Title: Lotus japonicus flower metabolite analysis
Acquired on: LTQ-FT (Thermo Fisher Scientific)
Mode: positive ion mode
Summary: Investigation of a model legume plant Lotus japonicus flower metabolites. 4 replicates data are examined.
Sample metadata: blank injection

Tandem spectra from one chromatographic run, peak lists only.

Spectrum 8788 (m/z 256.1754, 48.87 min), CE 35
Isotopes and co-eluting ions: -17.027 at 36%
│ m/e │ INTENSITY │
│ 214.9736 │ 3 │
│ 239.1076 │ 100 │

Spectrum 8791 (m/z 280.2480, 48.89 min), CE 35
│ m/e │ INTENSITY │
│ 149.0075 │ 29 │
│ 166.9893 │ 7 │
│ 193.0484 │ 7 │
│ 201.1078 │ 19 │
│ 201.9773 │ 3 │
│ 204.8418 │ 100 │
│ 206.1648 │ 8 │
│ 222.9552 │ 4 │
│ 233.0548 │ 16 │
│ 234.1867 │ 16 │
│ 235.1115 │ 23 │
│ 239.0180 │ 4 │
│ 239.9843 │ 3 │
│ 249.0580 │ 13 │
│ 263.0847 │ 8 │

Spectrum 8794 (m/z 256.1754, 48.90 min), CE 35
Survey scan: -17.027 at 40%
│ m/e │ INTENSITY │
│ 214.9375 │ 3 │
│ 239.1371 │ 100 │

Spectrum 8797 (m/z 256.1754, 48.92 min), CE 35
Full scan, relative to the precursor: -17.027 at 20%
│ m/e │ INTENSITY │
│ 215.0739 │ 3 │
│ 239.0947 │ 100 │

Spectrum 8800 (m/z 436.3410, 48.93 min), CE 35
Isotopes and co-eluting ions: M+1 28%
│ m/e │ INTENSITY │
│ 390.9782 │ 100 │
│ 392.0999 │ 3 │

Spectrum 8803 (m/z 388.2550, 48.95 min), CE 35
│ m/e │ INTENSITY │
│ 371.1845 │ 100 │
│ 372.1963 │ 13 │

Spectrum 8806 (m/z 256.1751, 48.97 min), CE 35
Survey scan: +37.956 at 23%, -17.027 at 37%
│ m/e │ INTENSITY │
│ 215.0656 │ 3 │
│ 239.0540 │ 100 │

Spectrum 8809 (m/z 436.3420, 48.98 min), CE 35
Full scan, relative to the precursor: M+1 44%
│ m/e │ INTENSITY │
│ 390.9303 │ 100 │
│ 392.1089 │ 4 │

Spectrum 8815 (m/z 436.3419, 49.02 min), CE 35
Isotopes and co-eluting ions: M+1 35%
│ m/e │ INTENSITY │
│ 149.0317 │ 3 │
│ 390.9832 │ 100 │
│ 391.9867 │ 5 │

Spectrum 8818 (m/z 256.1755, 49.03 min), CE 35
│ m/e │ INTENSITY │
│ 214.9202 │ 4 │
│ 239.1532 │ 100 │

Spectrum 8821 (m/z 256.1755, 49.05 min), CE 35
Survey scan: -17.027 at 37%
│ m/e │ INTENSITY │
│ 214.9400 │ 3 │
│ 239.1045 │ 100 │

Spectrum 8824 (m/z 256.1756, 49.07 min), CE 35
│ m/e │ INTENSITY │
│ 214.9891 │ 4 │
│ 239.0905 │ 100 │
